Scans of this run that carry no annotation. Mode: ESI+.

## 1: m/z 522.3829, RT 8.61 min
211.1290 : 100
350.3723 : 32
212.1324 : 16
351.3773 : 9
210.1255 : 7
368.3837 : 3
213.1376 : 3
522.3824 : 3
448.3509 : 2
277.2119 : 2
369.3850 : 2
159.1142 : 2
147.1151 : 1
155.0096 : 1
211.0833 : 1
166.0723 : 1
124.9976 : 1
83.0838 : 1
504.3795 : 1
145.1004 : 1
163.1492 : 1
373.1444 : 1
337.0909 : 1

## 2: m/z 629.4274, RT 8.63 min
247.1262 : 100
221.1135 : 36
335.2104 : 32
195.0947 : 23
263.1240 : 20
248.1264 : 16
317.1988 : 14
261.1386 : 14
319.2188 : 13
627.4420 : 10
333.1962 : 9
133.1002 : 9
626.5438 : 8
431.2967 : 8
279.2364 : 7
193.0786 : 7
235.1660 : 7
107.0833 : 7
121.1009 : 7
293.2176 : 7
155.1105 : 7
334.2017 : 7
112.0477 : 6
163.1066 : 6
189.1183 : 6
260.0962 : 6
353.2391 : 6
193.1095 : 6

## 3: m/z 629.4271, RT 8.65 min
247.1259 : 100
335.2122 : 25
629.4300 : 22
263.1205 : 14
317.2048 : 14
248.1319 : 11
264.1238 : 10
191.0975 : 10
221.1112 : 9
351.2087 : 9
280.2267 : 9
149.0947 : 8
336.2162 : 8
627.4452 : 7
175.0997 : 7
109.0955 : 7
195.0945 : 6
261.1387 : 6
430.2498 : 6
93.0681 : 5
279.2082 : 5
178.8921 : 5
177.1279 : 5
225.0360 : 5
167.1027 : 5
254.1353 : 5
172.1125 : 5
529.3427 : 5

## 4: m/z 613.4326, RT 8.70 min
335.2127 : 100
613.4333 : 92
319.2181 : 63
317.2018 : 62
301.2085 : 31
336.2137 : 23
595.4232 : 16
320.2260 : 10
318.2079 : 9
596.4196 : 8
333.1932 : 7
109.1011 : 7
351.2933 : 6
295.2201 : 5
173.1255 : 5
611.4260 : 5
252.1100 : 5
302.2088 : 5
279.2258 : 4
117.0815 : 4
147.1107 : 4
513.3335 : 4
184.0750 : 4
337.2380 : 4
91.0511 : 4
100.0192 : 4
121.0987 : 4
194.1171 : 4

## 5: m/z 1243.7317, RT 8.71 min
366.1331 : 100
204.0828 : 61
186.0727 : 29
367.1356 : 17
536.4924 : 7
126.0530 : 5
205.0871 : 5
264.2647 : 4
138.0535 : 4
144.0628 : 4
518.4826 : 3
368.1351 : 3
187.0736 : 3
168.0622 : 2
537.4944 : 2
860.6037 : 2
698.5423 : 2
506.4826 : 2
1225.7241 : 2
206.0845 : 1
169.0699 : 1
519.4854 : 1
861.5911 : 1

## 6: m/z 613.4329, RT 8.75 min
335.2117 : 100
613.4325 : 78
317.2035 : 51
319.2170 : 42
115.0841 : 31
351.2917 : 26
595.4269 : 25
369.3027 : 20
336.2184 : 19
611.5265 : 16
352.2822 : 15
301.2038 : 12
277.2161 : 11
596.4259 : 9
353.2977 : 8
387.3172 : 8
333.2814 : 8
278.2175 : 7
107.0864 : 6
337.2291 : 6
333.1977 : 6
370.3053 : 6
195.0986 : 5
237.2155 : 5
324.2523 : 5
123.1128 : 5
593.5132 : 5
295.2159 : 5

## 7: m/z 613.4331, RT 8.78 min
335.2132 : 100
336.2151 : 19
317.2043 : 15
613.4325 : 14
595.4240 : 6
319.2185 : 4
115.0849 : 4
318.2039 : 4
337.2249 : 3
596.4271 : 3
611.4125 : 3
277.2119 : 2
301.2112 : 2
351.2943 : 2
369.3053 : 2
279.2260 : 2
278.2114 : 1
333.2863 : 1
223.1617 : 1
352.2837 : 1
597.4287 : 1
116.0676 : 1

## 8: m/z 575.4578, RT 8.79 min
277.2101 : 100
133.0994 : 40
149.1320 : 37
295.2198 : 32
245.2208 : 25
147.1169 : 24
109.0981 : 23
135.1156 : 22
278.2171 : 22
263.2313 : 20
179.1397 : 19
175.1434 : 19
121.0991 : 18
165.1233 : 16
177.1232 : 15
93.0688 : 15
173.1310 : 15
151.1088 : 14
177.1617 : 14
557.4496 : 13
111.0775 : 13
95.0817 : 13
457.3622 : 13
153.1210 : 13
163.1057 : 12
137.1290 : 12
161.1311 : 12
231.2022 : 11

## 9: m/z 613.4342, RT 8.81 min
335.2135 : 100
336.2170 : 20
317.2031 : 13
613.4354 : 6
611.4193 : 4
595.4284 : 3
301.2073 : 2
337.2231 : 2
318.2058 : 2
277.2141 : 2
195.0970 : 1
319.2196 : 1
351.2905 : 1
115.0862 : 1
596.4268 : 1

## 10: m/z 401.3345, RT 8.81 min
401.3352 : 100
383.3274 : 46
175.1090 : 31
135.1148 : 27
365.3111 : 21
145.0985 : 19
135.0778 : 14
159.1124 : 13
163.1084 : 12
185.1299 : 12
384.3314 : 12
229.1542 : 12
171.1148 : 12
183.1111 : 11
143.0817 : 11
149.1289 : 11
133.0964 : 10
147.1159 : 10
109.0978 : 10
173.1304 : 9
211.1445 : 8
115.9606 : 8
185.0059 : 8
176.1118 : 8
239.1753 : 8
156.9804 : 8
107.0858 : 7
161.0926 : 7

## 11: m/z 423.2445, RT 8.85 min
174.9879 : 100
189.0034 : 86
170.9940 : 37
145.0113 : 34
158.9913 : 29
185.0072 : 27
181.0476 : 25
199.0231 : 25
395.2216 : 22
213.0417 : 22
177.0007 : 21
172.9846 : 21
130.9980 : 21
203.0170 : 19
155.0068 : 19
176.9842 : 19
191.0018 : 17
237.1142 : 17
116.9744 : 17
156.9765 : 16
195.0610 : 16
161.0096 : 16
157.0102 : 15
187.0240 : 15
98.9828 : 13
136.9887 : 13
209.0807 : 13
148.9618 : 12

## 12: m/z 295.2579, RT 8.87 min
133.0975 : 100
109.0999 : 78
119.0823 : 71
147.1169 : 57
91.0533 : 51
245.2240 : 48
95.0838 : 41
123.1128 : 40
161.1309 : 36
93.0686 : 35
149.1304 : 32
105.0702 : 31
121.0984 : 28
163.1482 : 28
135.1118 : 27
181.1567 : 26
107.0832 : 25
97.0985 : 25
189.1639 : 24
93.0817 : 23
263.2270 : 22
136.1165 : 20
151.1082 : 18
264.2345 : 18
137.0951 : 17
137.1322 : 17
175.1440 : 16
117.0669 : 16

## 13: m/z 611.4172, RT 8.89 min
317.2039 : 100
611.4153 : 72
318.2056 : 17
335.2121 : 14
336.2166 : 4
319.2102 : 4
282.2720 : 4
277.2157 : 3
186.0782 : 3
173.0289 : 3
161.1274 : 2
91.0385 : 2
83.0487 : 2
609.4037 : 2
425.3908 : 2
307.2193 : 2
321.2367 : 2
252.8369 : 2
354.3021 : 2
435.3752 : 2
283.1490 : 2
520.4881 : 2
318.2560 : 2
374.3361 : 2
106.0469 : 2
181.1158 : 2
225.1424 : 2
270.1077 : 2

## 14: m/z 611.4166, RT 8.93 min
317.2020 : 100
611.4168 : 35
318.2029 : 20
277.2115 : 11
333.2036 : 8
211.1307 : 8
149.1274 : 7
291.2235 : 6
148.0044 : 5
609.3658 : 5
278.2100 : 5
333.2783 : 5
334.1959 : 5
335.2067 : 5
464.2890 : 4
229.2062 : 4
298.2498 : 4
310.8476 : 4
184.0520 : 4
358.1165 : 4
299.2941 : 4
337.1543 : 4
365.8819 : 4
273.8731 : 4
189.1223 : 4
200.1565 : 4
483.3583 : 4
352.9412 : 4

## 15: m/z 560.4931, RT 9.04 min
264.2633 : 100
265.2661 : 23
282.2741 : 22
252.2643 : 9
417.2452 : 6
283.2785 : 5
133.1009 : 5
253.2689 : 5
121.0983 : 4
266.2769 : 4
276.0464 : 3
524.4722 : 3
123.1139 : 2
412.2522 : 2
542.4883 : 2
173.0728 : 2
215.1700 : 2
293.2462 : 2
308.2530 : 2
165.1585 : 2
241.1940 : 2
110.0940 : 2
278.1386 : 2
236.1004 : 2
282.9199 : 2
210.1205 : 2
285.9599 : 2
289.2449 : 2

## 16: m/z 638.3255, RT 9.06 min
509.1774 : 100
621.2996 : 51
279.1094 : 43
565.2379 : 40
223.0473 : 33
453.1156 : 32
510.1810 : 30
335.1716 : 28
271.2005 : 23
622.3053 : 19
566.2387 : 13
215.1381 : 13
454.1230 : 8
297.1196 : 7
272.2015 : 6
433.1460 : 6
377.0831 : 6
213.1590 : 6
159.0774 : 6
511.1803 : 5
336.1731 : 5
241.0593 : 5
280.1136 : 5
224.0482 : 4
397.0577 : 4
193.0376 : 4
216.1429 : 3
567.2393 : 3

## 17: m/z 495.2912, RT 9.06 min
495.2935 : 100
211.1326 : 24
145.1004 : 11
289.8743 : 8
212.1342 : 7
241.1153 : 6
338.2031 : 6
237.1608 : 6
264.1540 : 6
354.7963 : 6
121.0975 : 6
174.1153 : 6
309.1963 : 6
308.2906 : 6
425.3868 : 6
161.0623 : 6
148.1138 : 5
210.1222 : 5
227.2537 : 5
308.9382 : 5
263.1283 : 5
327.1579 : 5
483.2246 : 5
426.0617 : 5
220.1723 : 5
271.8673 : 5

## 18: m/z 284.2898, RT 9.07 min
284.2902 : 100
266.2781 : 14
115.9629 : 10
228.8885 : 6
246.9016 : 6
267.2782 : 6
210.8806 : 5
217.8833 : 5
192.8697 : 5
84.0801 : 5
194.8685 : 5
117.9580 : 5
133.9700 : 5
248.8960 : 4
256.8937 : 4
212.8716 : 4
95.0813 : 4
83.0812 : 4
215.8817 : 4
226.9035 : 4
148.9626 : 4
214.9785 : 4
107.0609 : 3
130.1212 : 3
240.8683 : 3
186.0841 : 3
208.8866 : 3
97.1019 : 3

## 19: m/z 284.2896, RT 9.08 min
284.2898 : 100
266.2791 : 32
192.8704 : 11
230.8851 : 9
84.0777 : 9
246.9006 : 8
267.2881 : 7
98.0941 : 7
220.8654 : 6
194.8706 : 6
256.8850 : 6
110.0951 : 6
233.8947 : 6
238.2491 : 5
202.8594 : 5
228.8920 : 5
238.8734 : 5
210.8780 : 4
174.8612 : 4
97.0967 : 4
83.0778 : 3
213.1335 : 3
247.9013 : 3
112.1158 : 3
133.9736 : 3
242.0884 : 3
258.8733 : 3
176.8629 : 3

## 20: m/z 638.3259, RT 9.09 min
509.1758 : 100
621.3006 : 49
223.0473 : 49
453.1162 : 42
279.1118 : 42
565.2386 : 40
510.1842 : 34
335.1723 : 31
271.2006 : 30
622.3046 : 16
215.1388 : 15
224.0491 : 13
241.0594 : 13
280.1139 : 10
454.1067 : 10
197.1308 : 10
272.2038 : 8
336.1707 : 8
243.1729 : 7
81.0704 : 7
133.0980 : 7
433.1435 : 7
397.0524 : 6
241.1944 : 6
177.1146 : 5
334.3350 : 5
359.2122 : 5
566.2460 : 5

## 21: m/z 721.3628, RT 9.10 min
683.2188 : 100
184.0703 : 59
684.2233 : 19
101.0674 : 7
297.0455 : 5
429.2516 : 5
277.2166 : 5
320.2598 : 5
130.0613 : 5
167.1019 : 4
119.0817 : 4
431.2638 : 4
597.3168 : 4
261.2143 : 4
509.1757 : 4
142.9353 : 4
194.9937 : 4
718.4861 : 4
432.3528 : 3
586.3965 : 3
349.0655 : 3
410.1804 : 3
175.0258 : 3
241.1068 : 3
621.1710 : 3
580.4599 : 3
173.1156 : 3
241.1982 : 3

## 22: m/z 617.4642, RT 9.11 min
617.4602 : 100
335.2144 : 59
336.2149 : 17
539.9931 : 12
308.3310 : 9
615.4564 : 8
317.2057 : 5
223.0447 : 5
509.1808 : 5
493.9969 : 5
271.2012 : 4
479.8784 : 4
477.9777 : 4
243.1727 : 4
423.4113 : 4
475.9806 : 3
395.9541 : 3
267.2469 : 3
289.9374 : 3
413.9753 : 3
149.1205 : 3
415.9644 : 3
221.1968 : 3
161.0965 : 3
371.3107 : 3
408.7246 : 3
457.9797 : 3
421.4123 : 3

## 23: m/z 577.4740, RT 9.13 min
277.2125 : 100
147.1126 : 38
295.2231 : 32
249.2171 : 29
109.0993 : 23
165.1225 : 22
265.2485 : 22
135.1136 : 21
133.0970 : 20
149.1317 : 19
121.0998 : 19
259.2019 : 19
195.1329 : 18
264.2683 : 17
95.0841 : 17
163.1445 : 15
278.2128 : 14
91.0511 : 12
305.2439 : 11
93.0641 : 11
151.1080 : 11
161.1278 : 11
247.2392 : 10
173.1323 : 9
159.1157 : 9
81.0693 : 9
221.1497 : 9
111.1156 : 9

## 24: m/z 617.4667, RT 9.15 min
617.4653 : 100
335.2126 : 83
539.9956 : 22
336.2156 : 17
615.4459 : 11
223.0473 : 6
558.0070 : 6
477.9842 : 6
137.1300 : 6
509.1787 : 6
615.5560 : 6
455.9871 : 5
329.9462 : 5
331.9527 : 5
393.9731 : 5
323.2473 : 5
540.1934 : 5
187.0958 : 4
240.2656 : 4
503.3871 : 4
229.1013 : 4
337.2352 : 4
145.0615 : 4
349.9791 : 4
475.9825 : 4
600.4567 : 4
184.9144 : 4
175.0674 : 4

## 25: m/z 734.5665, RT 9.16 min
554.5062 : 100
282.2745 : 64
555.5093 : 38
572.5163 : 25
264.2637 : 24
300.2853 : 23
536.4959 : 19
283.2766 : 12
265.2481 : 11
573.5178 : 11
272.2540 : 9
537.4971 : 9
556.5119 : 8
301.2890 : 6
518.4822 : 5
318.2950 : 5
252.2628 : 5
314.2634 : 5
184.0707 : 3
506.4862 : 2
266.2548 : 2
270.2749 : 2
507.4875 : 2
574.5211 : 2
538.5028 : 1
273.2543 : 1
344.2732 : 1
519.4921 : 1

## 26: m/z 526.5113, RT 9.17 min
282.2747 : 100
300.2834 : 73
270.2733 : 41
526.5126 : 17
283.2766 : 16
252.2606 : 11
284.2841 : 7
271.2726 : 7
301.2892 : 6
221.0134 : 6
254.2829 : 6
435.3650 : 5
187.9760 : 5
251.2169 : 5
157.1754 : 5
181.1199 : 5
190.8973 : 5
286.2711 : 5
120.0767 : 5
197.1127 : 5
204.0158 : 5
329.1914 : 5
490.4929 : 5
285.2972 : 4
234.7753 : 4
95.0846 : 4
255.2835 : 4
211.1376 : 4

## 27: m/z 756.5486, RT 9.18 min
756.5479 : 100
502.3271 : 1

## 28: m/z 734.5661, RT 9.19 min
554.5052 : 100
282.2743 : 76
555.5091 : 41
300.2851 : 33
572.5153 : 31
264.2640 : 26
536.4948 : 22
283.2773 : 13
265.2485 : 13
573.5190 : 11
272.2540 : 10
537.4973 : 8
252.2635 : 8
556.5122 : 7
301.2874 : 6
518.4838 : 5
318.2952 : 5
314.2643 : 5
270.2739 : 3
266.2518 : 3
574.5211 : 2
506.4854 : 2
519.4901 : 2
319.2980 : 2
538.5026 : 1
344.2744 : 1
254.2433 : 1
273.2582 : 1

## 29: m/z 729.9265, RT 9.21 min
264.2644 : 100
204.0834 : 58
186.0730 : 52
282.2737 : 34
144.0642 : 31
548.5289 : 29
126.0526 : 28
265.2670 : 22
554.5062 : 19
138.0514 : 15
252.2627 : 10
300.2810 : 8
168.0616 : 7
530.5127 : 7
184.0684 : 6
549.5341 : 6
284.2915 : 6
205.0880 : 5
407.1563 : 5
266.2738 : 5
536.4992 : 4
550.5320 : 3
145.0652 : 3
111.1112 : 3
127.0581 : 3
132.0988 : 3
187.0799 : 3
97.0227 : 3

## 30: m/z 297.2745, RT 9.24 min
135.1147 : 100
93.0696 : 75
149.1297 : 71
107.0845 : 63
97.1019 : 51
247.2326 : 49
97.0642 : 48
121.0981 : 43
215.8927 : 37
191.1705 : 37
123.1199 : 28
137.1238 : 27
125.0947 : 27
146.0617 : 25
151.1458 : 24
115.0712 : 24
280.2997 : 24
95.0820 : 23
161.1419 : 23
126.1011 : 23
111.0781 : 22
107.0475 : 22
195.8670 : 22
83.0883 : 20
91.0525 : 20
230.8834 : 19
177.1586 : 19
201.1982 : 19

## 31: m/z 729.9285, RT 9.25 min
264.2647 : 100
204.0833 : 61
186.0731 : 38
144.0630 : 26
126.0528 : 24
548.5356 : 21
265.2694 : 16
138.0528 : 16
282.2750 : 13
530.5268 : 11
205.0865 : 10
168.0629 : 9
549.5405 : 8
531.5259 : 6
283.2786 : 4
252.2626 : 4
710.5995 : 3
187.0765 : 3
127.0568 : 3
550.5314 : 3
98.0566 : 3
184.0658 : 2
96.0432 : 2
533.5311 : 2
518.5173 : 2
532.5333 : 2
91.0444 : 2
550.5654 : 2

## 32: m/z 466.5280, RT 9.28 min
466.5276 : 100
85.1018 : 4
98.9846 : 3
242.2797 : 2
214.2439 : 2
270.3079 : 2
284.8098 : 2
302.7745 : 1
147.1123 : 1
283.9720 : 1
293.0565 : 1
413.7689 : 1
185.0131 : 1
238.1104 : 1
337.1442 : 1
197.1122 : 1
203.1744 : 1
215.8869 : 1
151.1069 : 1
362.8005 : 1
226.9969 : 1

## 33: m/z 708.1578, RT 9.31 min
708.1615 : 100
211.1295 : 47
184.0723 : 46
264.2643 : 32
355.0576 : 24
227.0353 : 23
359.0150 : 22
120.0792 : 21
362.0264 : 18
226.0491 : 16
356.0646 : 16
359.0554 : 14
361.0135 : 14
210.1273 : 14
212.1330 : 13
360.0284 : 13
306.0161 : 13
313.2757 : 12
224.0620 : 12
303.0505 : 12
285.9990 : 12
357.0681 : 12
299.0673 : 12
285.0052 : 11
302.0617 : 11
358.0629 : 11
223.0396 : 10
223.0629 : 10

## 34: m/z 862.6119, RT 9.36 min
264.2638 : 100
520.5025 : 46
265.2673 : 22
282.2740 : 22
521.5034 : 16
502.4881 : 15
252.2655 : 14
844.6013 : 7
845.5969 : 5
503.4929 : 5
256.2591 : 4
490.4875 : 4
253.2679 : 3
504.5072 : 3
682.5501 : 3
283.2783 : 3
378.1229 : 2
522.5063 : 2
505.5149 : 1
284.2890 : 1
808.8020 : 1
135.1190 : 1
133.0867 : 1
491.5000 : 1
859.2067 : 1
341.2904 : 1
846.6191 : 1
236.2386 : 1

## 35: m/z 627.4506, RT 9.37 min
627.4543 : 100
349.2294 : 50
335.2116 : 38
331.2180 : 22
624.0235 : 20
301.2062 : 12
355.0641 : 12
319.2189 : 11
302.2096 : 10
320.2170 : 9
81.0702 : 7
333.2088 : 7
249.2262 : 7
560.0334 : 7
350.2317 : 6
151.1477 : 6
165.1778 : 6
337.2343 : 6
336.2179 : 6
245.2220 : 6
375.2887 : 6
277.2059 : 6
624.4189 : 5
359.0202 : 5
96.0895 : 5
159.1108 : 5
131.0867 : 5
180.0584 : 5

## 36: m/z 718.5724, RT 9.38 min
538.5118 : 100
539.5129 : 34
300.2839 : 34
184.0710 : 32
556.5277 : 31
256.2591 : 24
264.2661 : 24
318.2944 : 24
282.2749 : 22
557.5219 : 15
540.5205 : 10
284.2877 : 9
319.2980 : 9
521.5032 : 9
288.1554 : 8
520.4955 : 7
716.5240 : 7
163.1466 : 7
451.8260 : 7
358.0469 : 7
124.9969 : 6
366.8255 : 6
159.0760 : 6
537.3994 : 6
283.2792 : 6
556.7762 : 6
123.1185 : 6
395.0327 : 6

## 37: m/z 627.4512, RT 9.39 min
335.2163 : 100
349.2263 : 82
627.4525 : 67
624.0253 : 52
331.2215 : 46
277.2117 : 34
173.1148 : 19
131.0794 : 17
355.0695 : 16
278.2185 : 13
625.4399 : 13
99.0828 : 13
245.2165 : 13
152.1152 : 12
336.2207 : 11
625.0400 : 11
350.2321 : 11
187.1337 : 11
223.0943 : 11
462.4057 : 10
323.0135 : 10
165.0857 : 10
414.2517 : 10
137.0501 : 9
302.2135 : 9
322.2771 : 9
463.4358 : 9
225.0403 : 9

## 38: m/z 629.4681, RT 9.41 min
335.2144 : 100
629.4638 : 30
627.4511 : 21
336.2198 : 17
349.2226 : 6
195.1009 : 5
299.0551 : 5
226.0403 : 4
355.0603 : 4
331.2278 : 4
337.2153 : 4
302.1930 : 4
319.2134 : 4
252.8806 : 3
627.5714 : 3
357.2867 : 3
187.1478 : 3
138.1309 : 3
240.0036 : 3
164.1484 : 3
257.1609 : 3
119.0832 : 3
341.0806 : 3
474.3618 : 3
135.1109 : 3
341.2454 : 3
371.1009 : 3
261.2097 : 3

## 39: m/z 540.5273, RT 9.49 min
538.5267 : 100
282.2764 : 32
300.2862 : 32
540.5322 : 21
284.2929 : 8
283.2819 : 8
270.2726 : 7
264.2642 : 5
301.2898 : 4
523.5156 : 2
328.3164 : 2
254.2752 : 2
271.2882 : 2
121.0983 : 2
111.1167 : 2
252.2669 : 2
302.2955 : 2
285.2916 : 2
240.2679 : 2
256.2597 : 2
342.3086 : 2
120.0787 : 1
135.1157 : 1
275.1956 : 1
105.0883 : 1
173.1317 : 1
221.0893 : 1
253.2713 : 1

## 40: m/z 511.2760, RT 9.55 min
142.9363 : 100
160.9472 : 8
262.2496 : 7
264.2630 : 4
219.1725 : 4
96.0927 : 3
136.1073 : 3
475.2858 : 3
280.2524 : 3
508.3876 : 3
183.1125 : 3
354.0881 : 3
144.9315 : 3
168.9224 : 3
185.9370 : 3
255.2498 : 3
203.1754 : 2

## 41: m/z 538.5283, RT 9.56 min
538.5281 : 100
282.2753 : 12
300.2889 : 6
284.2929 : 4
264.2683 : 3
265.2463 : 2
211.1289 : 2
270.2756 : 2
283.2792 : 2
271.2771 : 2
91.0546 : 2
281.3124 : 2
240.2604 : 1
182.0979 : 1
171.0976 : 1
520.5649 : 1
342.3996 : 1
98.9821 : 1
165.0831 : 1
536.8887 : 1
301.2833 : 1
173.0830 : 1
199.1485 : 1
536.3936 : 1
521.2665 : 1
296.1615 : 1
427.2448 : 1
137.9999 : 1

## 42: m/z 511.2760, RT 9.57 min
142.9363 : 100
144.9325 : 8
262.2457 : 6
280.2650 : 5
160.9448 : 4
175.1428 : 4
265.2660 : 3
137.1335 : 3
168.9163 : 3
135.1167 : 3
360.2999 : 2
159.1198 : 2
161.1265 : 2
219.2161 : 2
170.9179 : 2
156.9913 : 2
455.2720 : 2
477.2104 : 2
221.1096 : 2

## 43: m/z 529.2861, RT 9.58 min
142.9356 : 100
527.5228 : 25
526.5316 : 18
157.1067 : 8
143.1430 : 8
160.9519 : 6
136.9816 : 6
229.0887 : 6
143.0823 : 5
135.1120 : 5
148.0028 : 4
511.2766 : 4
270.2721 : 4

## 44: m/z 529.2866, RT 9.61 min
142.9364 : 100
526.5220 : 27
527.5259 : 21
265.2516 : 12
160.9449 : 10
510.4833 : 9
144.9305 : 9
158.9102 : 8
164.0677 : 7
236.1584 : 7
229.2257 : 7
282.2790 : 6
256.2636 : 6
193.1981 : 6
264.2575 : 5
407.1948 : 5
300.2808 : 5

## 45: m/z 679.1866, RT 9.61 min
142.9353 : 100
264.8421 : 21
358.2834 : 14
144.9341 : 14
677.4708 : 11
280.1000 : 10
260.2621 : 9
265.8376 : 9
247.2376 : 8
359.2203 : 8
374.8588 : 7
261.2537 : 7
284.8107 : 7
262.2203 : 7
658.4609 : 7
135.9633 : 7
362.2759 : 7
489.2827 : 6
105.0655 : 6
183.9640 : 6
310.8388 : 6
287.2729 : 6
538.5106 : 6
194.0912 : 6
173.1575 : 6
319.2191 : 6
135.1139 : 6
387.1598 : 6

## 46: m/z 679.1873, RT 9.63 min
142.9361 : 100
264.8454 : 36
144.9383 : 12
160.9482 : 9
193.2040 : 7
539.5190 : 7
142.9788 : 7
676.5851 : 6
191.1711 : 6
265.1801 : 6
184.8823 : 6
307.9894 : 6
95.0820 : 6
511.2889 : 6
125.1387 : 5
538.4796 : 5
335.2555 : 5
297.1233 : 5
177.1115 : 5
525.4791 : 5
538.5247 : 4
333.9894 : 4
138.1290 : 4
385.2221 : 4

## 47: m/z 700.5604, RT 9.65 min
264.2651 : 100
265.2685 : 24
282.2740 : 17
252.2628 : 11
520.5034 : 10
521.5128 : 4
682.5624 : 4
502.4870 : 4
683.5527 : 3
300.0571 : 2
490.4976 : 2
256.2545 : 2
503.4959 : 2
698.4893 : 2
504.5060 : 1
444.3268 : 1
239.2264 : 1
299.2637 : 1
247.2436 : 1
356.0567 : 1
369.3453 : 1
281.0417 : 1
266.2714 : 1
355.0594 : 1

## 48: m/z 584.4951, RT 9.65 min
262.2478 : 100
263.2524 : 22
280.2580 : 21
250.2441 : 14
281.2628 : 7
421.2399 : 6
175.1405 : 6
582.2087 : 5
124.1189 : 5
581.2197 : 5
284.2934 : 5
92.0588 : 5
135.1209 : 5
145.1016 : 4
161.1031 : 4
415.2825 : 4
540.2923 : 4
558.0020 : 4
582.5132 : 4
106.9931 : 4
315.1354 : 4
441.2218 : 4
95.0836 : 4
251.2512 : 4
186.8896 : 4
391.1481 : 4
261.1423 : 4
133.0963 : 4

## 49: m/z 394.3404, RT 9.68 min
394.3412 : 100
134.0936 : 13
323.2549 : 7
322.2497 : 5
324.2639 : 1
133.0886 : 1
251.1626 : 1
322.2158 : 1
312.3147 : 1
107.1046 : 1
108.0810 : 1

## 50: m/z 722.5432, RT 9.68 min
722.5444 : 100
539.5156 : 11
184.0716 : 5
540.5247 : 5
266.2785 : 4
267.2864 : 3
557.5251 : 3
185.0769 : 3
142.9370 : 2
538.5076 : 2
556.5259 : 2
254.2754 : 2
541.5154 : 2
303.2982 : 2
369.3437 : 2
256.9098 : 2
304.9215 : 2
257.0948 : 2
315.0592 : 2
147.1174 : 2
331.0703 : 2
185.0502 : 2
284.2919 : 1
255.0354 : 1
558.5158 : 1
272.2620 : 1
273.2694 : 1
379.2151 : 1

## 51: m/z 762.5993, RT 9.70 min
582.5370 : 100
282.2748 : 68
583.5399 : 36
600.5495 : 27
300.2846 : 25
264.2629 : 17
564.5262 : 15
601.5524 : 13
265.2471 : 10
283.2775 : 9
584.5457 : 8
310.3042 : 8
565.5319 : 7
301.2903 : 7
252.2645 : 5
546.5225 : 4
318.2964 : 4
602.5668 : 3
342.2962 : 3
534.5129 : 3
270.2775 : 3
292.3002 : 2
328.3158 : 2
311.3060 : 2
135.1142 : 2
284.2838 : 2
211.1310 : 1
302.2866 : 1

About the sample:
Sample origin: Mus musculus
Mass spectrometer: impact
Material: caecum tissue
Health: healthy
Method: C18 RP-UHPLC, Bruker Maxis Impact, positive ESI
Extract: methanol-water (1:1)
Project: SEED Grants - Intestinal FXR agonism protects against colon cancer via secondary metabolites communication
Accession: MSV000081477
